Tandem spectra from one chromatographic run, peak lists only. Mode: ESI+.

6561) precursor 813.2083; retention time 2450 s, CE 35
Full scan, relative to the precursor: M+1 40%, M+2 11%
> 271.0569 (74)
> 433.1254 (98)
> 519.1331 (9)
> 565.2345 (7)
> 595.1695 (12)
> 637.1708 (8)
> 651.1122 (7)
> 663.2049 (3)
> 681.1224 (100)
> 727.1480 (13)
> 763.1539 (4)
> 780.4440 (4)
> 781.3511 (22)
> 795.3313 (6)

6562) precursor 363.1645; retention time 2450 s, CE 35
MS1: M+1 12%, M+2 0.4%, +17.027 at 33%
> 144.9962 (10)
> 147.0555 (100)
> 189.0626 (15)
> 191.0457 (19)
> 232.9373 (4)
> 235.1140 (28)
> 277.1738 (18)
> 279.1705 (3)
> 303.6945 (3)
> 307.0984 (13)
> 321.0117 (9)
> 322.8002 (5)
> 337.1649 (5)
> 347.0705 (15)

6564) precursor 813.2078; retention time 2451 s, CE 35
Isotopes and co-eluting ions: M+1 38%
> 271.1402 (72)
> 433.1011 (92)
> 519.0837 (11)
> 565.1485 (6)
> 595.1286 (11)
> 637.1417 (7)
> 651.1984 (8)
> 663.2062 (3)
> 681.1031 (100)
> 727.1591 (10)
> 763.1536 (3)
> 780.4573 (4)
> 781.3392 (13)
> 795.2081 (3)

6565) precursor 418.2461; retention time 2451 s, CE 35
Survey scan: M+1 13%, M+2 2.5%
> 365.3521 (13)
> 366.1164 (100)
> 383.3600 (6)
> 401.1490 (6)

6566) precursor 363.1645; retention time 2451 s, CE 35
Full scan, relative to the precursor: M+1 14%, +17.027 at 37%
> 145.0256 (11)
> 147.0312 (100)
> 189.0071 (15)
> 191.1348 (19)
> 233.0646 (5)
> 234.9871 (30)
> 277.1371 (8)
> 279.0602 (3)
> 321.1798 (5)
> 347.2388 (7)

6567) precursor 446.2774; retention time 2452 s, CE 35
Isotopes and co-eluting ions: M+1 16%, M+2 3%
> 146.9993 (8)
> 235.0234 (4)
> 365.0674 (100)

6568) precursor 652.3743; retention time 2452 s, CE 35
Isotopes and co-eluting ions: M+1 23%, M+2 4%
> 429.1963 (3)
> 430.2302 (3)
> 473.1873 (68)
> 474.1736 (100)

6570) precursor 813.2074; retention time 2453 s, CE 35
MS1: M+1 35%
> 271.0508 (72)
> 433.1279 (92)
> 519.1830 (9)
> 565.1959 (6)
> 595.1534 (11)
> 637.1856 (7)
> 651.1837 (7)
> 681.1020 (100)
> 727.0714 (12)
> 781.4318 (8)

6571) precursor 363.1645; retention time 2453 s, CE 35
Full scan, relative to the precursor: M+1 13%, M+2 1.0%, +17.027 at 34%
> 145.0296 (11)
> 146.8948 (100)
> 188.9705 (16)
> 191.0690 (25)
> 233.1244 (4)
> 234.9384 (32)
> 277.1001 (8)
> 279.1297 (4)
> 321.1943 (4)
> 322.9738 (4)
> 347.3192 (3)

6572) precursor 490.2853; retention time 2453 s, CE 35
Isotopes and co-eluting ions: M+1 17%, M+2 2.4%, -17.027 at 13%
> 455.1722 (8)
> 473.1931 (100)

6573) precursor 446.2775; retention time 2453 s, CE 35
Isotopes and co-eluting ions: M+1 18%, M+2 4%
> 147.0314 (7)
> 234.9582 (4)
> 365.0406 (100)

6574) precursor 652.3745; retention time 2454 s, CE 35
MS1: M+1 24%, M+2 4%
> 473.1788 (65)
> 474.2696 (100)

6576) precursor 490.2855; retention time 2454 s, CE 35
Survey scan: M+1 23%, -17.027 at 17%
> 455.1074 (7)
> 473.1617 (100)

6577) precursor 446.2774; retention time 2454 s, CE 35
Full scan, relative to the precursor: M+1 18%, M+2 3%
> 146.9267 (7)
> 234.9788 (4)
> 365.1401 (100)

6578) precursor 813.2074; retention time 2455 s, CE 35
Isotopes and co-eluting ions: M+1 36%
> 271.0891 (70)
> 272.1314 (40)
> 433.0538 (64)
> 434.1249 (73)
> 519.1027 (5)
> 520.1892 (7)
> 565.2241 (3)
> 566.2557 (4)
> 595.1401 (7)
> 596.1658 (12)
> 637.4346 (4)
> 638.3316 (7)
> 652.1483 (6)
> 664.1660 (3)
> 681.2923 (52)
> 682.2156 (100)
> 727.0475 (4)
> 728.0815 (12)

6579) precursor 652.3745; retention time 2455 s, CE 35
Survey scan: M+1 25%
> 473.1667 (49)
> 474.2349 (100)

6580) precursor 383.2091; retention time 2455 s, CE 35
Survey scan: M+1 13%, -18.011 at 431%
> 111.0207 (13)
> 135.0338 (18)
> 171.0658 (21)
> 199.0098 (13)
> 207.1935 (19)
> 214.9820 (17)
> 221.1599 (18)
> 244.9446 (12)
> 248.0340 (12)
> 261.2719 (18)
> 291.2748 (12)
> 301.1240 (39)
> 309.2970 (12)
> 311.2974 (12)
> 334.0536 (19)
> 339.2625 (36)
> 342.3960 (14)
> 352.3262 (13)
> 355.3724 (27)
> 365.2046 (100)
> 367.1124 (29)
> 369.1662 (31)

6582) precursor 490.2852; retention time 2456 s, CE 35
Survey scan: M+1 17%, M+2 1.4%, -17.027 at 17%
> 455.0666 (6)
> 473.1255 (100)

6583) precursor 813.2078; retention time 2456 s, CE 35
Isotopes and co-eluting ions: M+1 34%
> 271.0322 (63)
> 272.0673 (42)
> 433.1003 (59)
> 434.1155 (75)
> 519.0931 (6)
> 520.0982 (9)
> 565.3687 (4)
> 566.2563 (6)
> 595.1312 (5)
> 596.1472 (13)
> 638.1779 (9)
> 651.5312 (5)
> 652.1599 (6)
> 664.2995 (3)
> 681.3528 (44)
> 682.1829 (100)
> 727.0543 (3)
> 728.1754 (14)
> 782.4655 (3)
> 796.2061 (6)

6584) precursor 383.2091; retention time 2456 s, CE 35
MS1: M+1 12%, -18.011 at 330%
> 137.0909 (16)
> 166.0690 (10)
> 176.1370 (12)
> 191.0999 (10)
> 207.0485 (29)
> 242.9822 (14)
> 267.2567 (14)
> 280.0080 (15)
> 291.8336 (18)
> 299.0689 (9)
> 306.2874 (13)
> 323.3351 (18)
> 325.2609 (11)
> 342.2717 (10)
> 343.0830 (16)
> 346.9276 (17)
> 348.1943 (19)
> 351.1654 (23)
> 353.2828 (16)
> 355.2089 (13)
> 365.1025 (100)
> 368.3373 (23)

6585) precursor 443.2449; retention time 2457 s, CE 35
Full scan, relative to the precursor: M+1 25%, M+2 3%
> 146.9741 (15)
> 205.0214 (100)
> 221.0963 (7)
> 277.2809 (3)
> 279.2978 (5)
> 297.2502 (53)
> 425.2515 (36)

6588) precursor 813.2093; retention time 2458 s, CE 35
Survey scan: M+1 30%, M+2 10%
> 271.0733 (67)
> 272.0432 (42)
> 433.1594 (58)
> 434.2290 (77)
> 519.0834 (6)
> 520.2076 (9)
> 565.1223 (7)
> 566.1339 (15)
> 595.2773 (6)
> 596.1908 (10)
> 638.2563 (10)
> 652.2048 (7)
> 664.1541 (4)
> 681.2524 (37)
> 682.1657 (100)
> 727.5689 (5)
> 728.2275 (14)
> 770.1812 (4)
> 796.1600 (4)

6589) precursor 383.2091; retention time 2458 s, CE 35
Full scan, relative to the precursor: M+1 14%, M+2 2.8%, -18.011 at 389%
> 123.1025 (11)
> 207.1730 (58)
> 217.2466 (18)
> 228.9020 (12)
> 239.2697 (14)
> 257.2790 (26)
> 263.0639 (13)
> 264.9196 (20)
> 293.0105 (13)
> 295.1672 (53)
> 299.1923 (31)
> 309.1604 (11)
> 320.0388 (31)
> 322.8554 (27)
> 329.1109 (13)
> 337.0387 (11)
> 339.3472 (15)
> 343.9969 (21)
> 351.0388 (20)
> 353.2741 (14)
> 354.0907 (17)
> 365.2468 (100)

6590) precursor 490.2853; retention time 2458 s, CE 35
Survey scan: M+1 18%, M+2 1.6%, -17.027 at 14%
> 456.1996 (5)
> 473.2844 (13)
> 474.1891 (100)

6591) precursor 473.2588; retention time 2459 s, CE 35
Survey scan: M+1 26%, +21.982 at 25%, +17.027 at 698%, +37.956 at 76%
> 147.0151 (19)
> 177.1235 (42)
> 191.0959 (31)
> 206.9678 (11)
> 221.0966 (16)
> 235.1344 (81)
> 251.1395 (12)
> 265.0531 (16)
> 279.0816 (22)
> 297.3185 (24)
> 311.3326 (9)
> 323.1111 (19)
> 333.1115 (12)
> 353.2386 (11)
> 367.0876 (17)
> 371.3912 (14)
> 385.1673 (34)
> 410.9734 (15)
> 427.0450 (44)
> 429.2202 (49)
> 454.5503 (14)
> 455.1718 (100)

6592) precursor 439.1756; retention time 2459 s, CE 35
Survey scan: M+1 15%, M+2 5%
> 168.9208 (3)
> 289.2266 (8)
> 289.9951 (5)
> 421.2205 (100)

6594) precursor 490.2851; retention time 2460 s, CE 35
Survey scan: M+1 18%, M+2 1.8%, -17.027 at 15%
> 456.1458 (6)
> 473.3099 (13)
> 474.2289 (100)

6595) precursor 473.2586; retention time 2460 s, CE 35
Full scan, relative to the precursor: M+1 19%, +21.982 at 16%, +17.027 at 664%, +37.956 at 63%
> 146.9989 (10)
> 176.9427 (47)
> 190.9352 (33)
> 207.0549 (16)
> 221.0568 (25)
> 235.1577 (96)
> 251.1553 (10)
> 253.1019 (11)
> 265.0638 (20)
> 279.1566 (32)
> 295.2661 (9)
> 297.2055 (24)
> 323.1539 (44)
> 339.1544 (15)
> 353.1747 (13)
> 367.0799 (32)
> 371.3491 (11)
> 385.3078 (21)
> 411.1347 (14)
> 427.0431 (38)
> 429.1935 (51)
> 455.0723 (100)

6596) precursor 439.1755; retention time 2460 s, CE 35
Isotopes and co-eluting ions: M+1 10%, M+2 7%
> 289.1187 (6)
> 421.2709 (100)

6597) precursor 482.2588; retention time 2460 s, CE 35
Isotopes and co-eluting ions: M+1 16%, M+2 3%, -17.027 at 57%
> 171.0627 (7)
> 259.7411 (7)
> 283.0152 (9)
> 328.6829 (8)
> 332.6901 (7)
> 342.1160 (7)
> 352.1411 (9)
> 360.0068 (6)
> 387.3907 (19)
> 421.8927 (8)
> 436.3971 (8)
> 438.9044 (11)
> 440.4911 (8)
> 445.2314 (10)
> 447.0200 (12)
> 447.7552 (26)
> 450.4316 (7)
> 454.4234 (7)
> 455.5016 (6)
> 464.1493 (100)
> 465.0403 (49)
> 473.9981 (8)

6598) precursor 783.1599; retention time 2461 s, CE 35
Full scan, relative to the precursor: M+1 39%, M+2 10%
> 287.1314 (62)
> 329.0809 (7)
> 517.1230 (8)
> 535.0770 (100)
> 576.9962 (4)
> 765.2538 (4)

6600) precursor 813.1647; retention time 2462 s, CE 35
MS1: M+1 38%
> 271.1134 (46)
> 317.1767 (15)
> 359.2084 (6)
> 433.1946 (61)
> 519.1029 (6)
> 547.1785 (7)
> 565.1278 (100)
> 595.1893 (7)
> 607.2424 (4)
> 637.2045 (4)
> 651.0664 (6)
> 681.0837 (65)
> 727.1656 (8)
> 795.0995 (6)

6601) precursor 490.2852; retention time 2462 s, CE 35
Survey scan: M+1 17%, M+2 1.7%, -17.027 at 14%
> 456.2237 (5)
> 474.0567 (100)

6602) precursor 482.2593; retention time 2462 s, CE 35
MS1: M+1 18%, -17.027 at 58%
> 154.9896 (5)
> 170.9496 (8)
> 240.9678 (5)
> 282.9924 (4)
> 302.3357 (10)
> 314.3497 (4)
> 316.1785 (4)
> 319.3031 (8)
> 320.2927 (4)
> 333.0923 (8)
> 345.4173 (13)
> 351.1548 (12)
> 351.9498 (4)
> 370.2733 (9)
> 420.3799 (5)
> 421.2353 (11)
> 438.3143 (4)
> 457.0287 (10)
> 463.1758 (8)
> 464.2961 (100)
> 464.9761 (43)
> 473.4302 (8)

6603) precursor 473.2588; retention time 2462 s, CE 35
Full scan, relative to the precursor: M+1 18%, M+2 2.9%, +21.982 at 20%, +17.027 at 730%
> 147.1107 (11)
> 177.1010 (39)
> 190.8893 (26)
> 207.1137 (10)
> 221.1977 (16)
> 235.0918 (100)
> 250.9882 (9)
> 265.1305 (12)
> 279.0296 (40)
> 297.1686 (49)
> 309.1789 (10)
> 323.2079 (15)
> 353.3157 (6)
> 367.1527 (20)
> 371.2414 (14)
> 382.8621 (9)
> 385.1384 (8)
> 415.2620 (8)
> 427.0445 (17)
> 429.2807 (26)
> 437.0885 (6)
> 455.2594 (94)

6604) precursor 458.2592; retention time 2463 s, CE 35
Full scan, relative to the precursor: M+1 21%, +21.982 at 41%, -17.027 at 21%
> 279.0905 (100)

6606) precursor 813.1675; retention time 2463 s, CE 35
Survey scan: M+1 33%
> 271.1719 (20)
> 317.1120 (15)
> 359.0742 (6)
> 433.1790 (24)
> 547.1638 (8)
> 565.0814 (100)
> 595.0349 (4)
> 607.0286 (5)
> 651.1418 (3)
> 681.1852 (27)
> 727.1225 (4)
> 795.1125 (6)

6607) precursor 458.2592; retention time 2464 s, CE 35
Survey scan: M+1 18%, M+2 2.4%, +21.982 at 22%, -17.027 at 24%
> 279.1335 (100)

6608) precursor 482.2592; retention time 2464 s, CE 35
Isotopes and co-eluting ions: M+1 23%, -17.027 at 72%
> 170.8799 (14)
> 189.1005 (10)
> 212.2329 (5)
> 255.0088 (6)
> 284.2451 (6)
> 303.1637 (7)
> 331.9874 (24)
> 351.3805 (17)
> 374.3669 (7)
> 383.2179 (5)
> 405.0817 (6)
> 419.0022 (6)
> 420.2237 (9)
> 429.2271 (5)
> 447.1332 (8)
> 450.5268 (9)
> 451.7570 (6)
> 454.2658 (10)
> 455.2972 (6)
> 464.3701 (87)
> 465.0791 (100)
> 467.2320 (9)

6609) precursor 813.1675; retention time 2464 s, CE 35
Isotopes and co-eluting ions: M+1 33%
> 271.0216 (51)
> 272.0712 (33)
> 317.1426 (16)
> 318.0955 (13)
> 359.1969 (4)
> 360.1746 (5)
> 433.0930 (52)
> 434.1545 (49)
> 520.1571 (7)
> 547.1699 (8)
> 548.2427 (13)
> 565.0449 (48)
> 566.1553 (100)
> 590.1747 (5)
> 596.1445 (9)
> 608.1359 (9)
> 652.1172 (6)
> 681.1005 (29)
> 682.1209 (83)
> 726.9945 (4)
> 728.0895 (11)
> 796.2422 (13)

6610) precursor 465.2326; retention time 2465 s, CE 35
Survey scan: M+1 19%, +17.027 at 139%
> 153.1878 (7)
> 170.9547 (12)
> 181.1471 (5)
> 261.2039 (6)
> 285.0023 (9)
> 301.2350 (12)
> 302.2119 (10)
> 303.1938 (52)
> 321.1467 (7)
> 332.8365 (7)
> 334.9215 (9)
> 345.0845 (13)
> 369.1577 (8)
> 388.9806 (5)
> 402.9241 (6)
> 421.2881 (10)
> 422.1971 (4)
> 423.2896 (38)
> 429.2378 (17)
> 436.9779 (7)
> 447.2133 (100)
> 456.2695 (23)

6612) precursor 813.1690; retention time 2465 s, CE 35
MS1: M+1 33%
> 271.1352 (9)
> 317.1034 (18)
> 359.2010 (5)
> 433.1031 (11)
> 547.0930 (9)
> 565.0676 (100)
> 607.0950 (5)
> 681.1913 (13)
> 795.2030 (5)

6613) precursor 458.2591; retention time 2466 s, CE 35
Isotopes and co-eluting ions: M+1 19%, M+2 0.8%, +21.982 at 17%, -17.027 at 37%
> 133.0065 (3)
> 279.1093 (100)

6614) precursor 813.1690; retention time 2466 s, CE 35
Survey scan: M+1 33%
> 271.0526 (25)
> 272.1830 (15)
> 317.1036 (14)
> 318.1111 (15)
> 359.1609 (7)
> 360.1291 (6)
> 433.0735 (29)
> 434.1783 (30)
> 520.1249 (4)
> 548.1926 (11)
> 565.0688 (36)
> 566.0510 (100)
> 590.1764 (5)
> 596.0951 (5)
> 608.1680 (8)
> 638.0723 (5)
> 652.2324 (4)
> 681.3171 (16)
> 682.1934 (46)
> 728.1436 (5)
> 778.1038 (9)
> 796.1824 (12)

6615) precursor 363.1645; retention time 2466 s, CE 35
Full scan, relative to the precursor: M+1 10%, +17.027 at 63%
> 183.0391 (25)
> 200.9522 (18)
> 303.2128 (6)
> 305.2346 (6)
> 317.2106 (5)
> 327.1365 (10)
> 330.9193 (4)
> 335.1980 (11)
> 345.2024 (100)
> 354.2840 (4)

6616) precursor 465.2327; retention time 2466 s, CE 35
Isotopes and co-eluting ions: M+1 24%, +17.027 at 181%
> 171.0569 (22)
> 259.3065 (9)
> 267.0347 (11)
> 285.1812 (18)
> 301.2907 (18)
> 302.2697 (27)
> 303.2289 (89)
> 321.2173 (25)
> 359.1687 (10)
> 369.1656 (13)
> 373.3822 (12)
> 379.0798 (11)
> 398.9316 (11)
> 403.3755 (15)
> 421.2325 (30)
> 422.1220 (24)
> 423.3348 (81)
> 429.1927 (31)
> 435.5088 (10)
> 442.2679 (10)
> 447.2638 (100)
> 456.3605 (9)

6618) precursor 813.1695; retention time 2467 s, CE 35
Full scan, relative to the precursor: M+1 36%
> 271.0446 (16)
> 272.2055 (11)
> 317.0938 (14)
> 318.1643 (16)
> 359.2172 (7)
> 360.1873 (5)
> 433.0660 (16)
> 434.1806 (28)
> 547.1851 (4)
> 548.2385 (11)
> 565.0658 (45)
> 566.0742 (100)
> 590.2488 (6)
> 596.0676 (4)
> 608.1954 (8)
> 681.2147 (9)
> 682.1441 (30)
> 728.1926 (3)
> 778.2411 (4)
> 796.1956 (12)

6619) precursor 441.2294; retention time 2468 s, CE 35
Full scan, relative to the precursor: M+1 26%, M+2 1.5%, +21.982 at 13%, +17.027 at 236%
> 147.0855 (16)
> 205.1615 (100)
> 219.0968 (8)
> 277.2259 (19)
> 295.1838 (76)
> 321.2410 (3)
> 423.3084 (34)

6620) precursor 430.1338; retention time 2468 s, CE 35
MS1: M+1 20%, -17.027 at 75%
> 147.0878 (15)
> 215.1133 (12)
> 231.0116 (17)
> 249.0813 (21)
> 267.3102 (11)
> 274.1643 (15)
> 317.2176 (10)
> 323.8312 (14)
> 331.1956 (11)
> 343.1354 (18)
> 359.1658 (14)
> 370.1991 (11)
> 377.1690 (22)
> 385.4537 (31)
> 386.2537 (11)
> 393.2616 (12)
> 395.1597 (100)
> 406.2967 (18)
> 411.2820 (51)
> 412.4026 (58)
> 413.0392 (10)
> 421.3166 (11)

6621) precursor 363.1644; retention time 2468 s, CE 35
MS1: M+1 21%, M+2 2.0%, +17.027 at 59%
> 136.9102 (4)
> 165.1188 (7)
> 182.9115 (26)
> 201.1425 (14)
> 235.1282 (4)
> 261.0356 (5)
> 275.2541 (3)
> 303.2791 (4)
> 305.1404 (9)
> 317.2217 (7)
> 319.2465 (6)
> 327.2324 (17)
> 331.2398 (7)
> 335.3683 (13)
> 345.1068 (100)
> 348.2264 (4)

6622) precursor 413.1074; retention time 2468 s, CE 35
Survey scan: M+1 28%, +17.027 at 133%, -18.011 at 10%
> 129.0432 (7)
> 185.1735 (7)
> 202.9914 (6)
> 227.1728 (7)
> 240.9583 (7)
> 269.1213 (7)
> 270.8971 (6)
> 286.9508 (6)
> 320.3789 (12)
> 323.3944 (10)
> 334.8895 (6)
> 339.7038 (9)
> 343.0806 (8)
> 349.3156 (9)
> 368.0655 (5)
> 369.2941 (22)
> 371.3344 (13)
> 375.9033 (15)
> 385.1705 (7)
> 394.2093 (30)
> 395.2115 (100)
> 398.1863 (6)

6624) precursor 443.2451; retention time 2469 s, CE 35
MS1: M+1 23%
> 146.9740 (14)
> 205.0211 (100)
> 206.0816 (4)
> 221.1660 (5)
> 279.3035 (5)
> 296.3081 (6)
> 297.2015 (27)
> 424.4477 (5)
> 425.2463 (34)

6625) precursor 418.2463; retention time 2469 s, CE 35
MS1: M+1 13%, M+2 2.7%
> 167.1353 (4)
> 296.2852 (4)
> 298.1479 (9)
> 314.1791 (19)
> 347.4226 (9)
> 353.3054 (4)
> 355.8051 (5)
> 356.4078 (8)
> 358.1035 (3)
> 365.0964 (100)
> 371.8840 (3)
> 372.7840 (4)
> 382.8736 (26)
> 394.7735 (4)
> 399.7328 (7)
> 400.3355 (18)
> 403.8480 (8)

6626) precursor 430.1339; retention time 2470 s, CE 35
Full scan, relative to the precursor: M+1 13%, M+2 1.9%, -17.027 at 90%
> 147.0624 (4)
> 376.8827 (8)
> 393.3018 (4)
> 394.9805 (100)
> 408.8675 (5)
> 411.3850 (17)
> 412.7350 (44)

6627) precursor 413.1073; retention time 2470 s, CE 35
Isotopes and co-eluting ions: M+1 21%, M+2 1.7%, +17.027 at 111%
> 145.0170 (3)
> 159.0166 (4)
> 222.8296 (8)
> 233.0059 (6)
> 255.0133 (5)
> 272.2445 (3)
> 290.1235 (3)
> 291.2153 (3)
> 323.2261 (3)
> 346.6734 (11)
> 350.1407 (12)
> 355.4076 (6)
> 367.4319 (10)
> 368.3882 (7)
> 369.1996 (8)
> 376.4546 (5)
> 383.1900 (6)
> 385.1993 (8)
> 395.0977 (100)
> 398.4209 (5)

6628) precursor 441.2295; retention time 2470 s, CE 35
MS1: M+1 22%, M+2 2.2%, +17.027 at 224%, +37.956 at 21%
> 147.0233 (16)
> 205.0504 (100)
> 219.1927 (8)
> 277.1849 (21)
> 294.2846 (4)
> 295.3670 (70)
> 321.1804 (4)
> 423.3809 (34)

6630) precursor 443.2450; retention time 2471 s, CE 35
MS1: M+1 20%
> 146.9615 (14)
> 205.0109 (100)
> 221.1774 (4)
> 277.1941 (3)
> 279.2739 (4)
> 297.2412 (29)
> 425.3132 (36)

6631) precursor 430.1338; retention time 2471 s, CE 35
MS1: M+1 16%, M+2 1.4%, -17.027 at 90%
> 248.8622 (3)
> 358.9329 (4)
> 377.1429 (11)
> 393.4613 (3)
> 394.9254 (100)
> 411.3566 (5)
> 412.2853 (12)
> 412.8958 (45)

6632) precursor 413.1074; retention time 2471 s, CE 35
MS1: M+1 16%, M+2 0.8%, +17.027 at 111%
> 160.9998 (5)
> 181.0625 (5)
> 201.9039 (10)
> 228.1535 (4)
> 263.2256 (5)
> 293.1243 (7)
> 309.2385 (6)
> 327.2198 (5)
> 328.0898 (7)
> 340.8975 (7)
> 344.8809 (5)
> 348.7410 (26)
> 349.3528 (7)
> 358.3474 (10)
> 367.3056 (21)
> 369.3247 (6)
> 370.2699 (6)
> 377.2348 (5)
> 394.3946 (27)
> 395.0815 (100)
> 396.2377 (29)
> 398.0899 (7)

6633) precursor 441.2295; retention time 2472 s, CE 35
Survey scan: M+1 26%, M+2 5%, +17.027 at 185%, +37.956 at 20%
> 146.9589 (17)
> 205.0648 (100)
> 219.1278 (7)
> 277.2197 (20)
> 294.7597 (14)
> 321.2735 (3)
> 423.2646 (35)

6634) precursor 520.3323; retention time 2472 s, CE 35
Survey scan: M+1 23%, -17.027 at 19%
> 503.1882 (100)

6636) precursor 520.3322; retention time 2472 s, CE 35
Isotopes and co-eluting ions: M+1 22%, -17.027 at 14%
> 503.2156 (100)

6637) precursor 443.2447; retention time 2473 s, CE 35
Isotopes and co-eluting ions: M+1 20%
> 146.9767 (17)
> 148.0595 (6)
> 205.0678 (100)
> 206.0427 (59)
> 221.1511 (5)
> 222.1841 (4)
> 279.2091 (4)
> 297.2144 (28)
> 298.1949 (24)
> 425.3625 (20)
> 426.3265 (45)

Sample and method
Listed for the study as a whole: Petroselinum crispum, blank sample
Acquired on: LTQ-FT (Thermo Fisher Scientific)
Run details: tissue: shoot; cultivar: Paramount; treatment: greenhouse grown, 15N labeled; organism: Petroselinum crispum
Dataset: LC-MS analysis of parsley
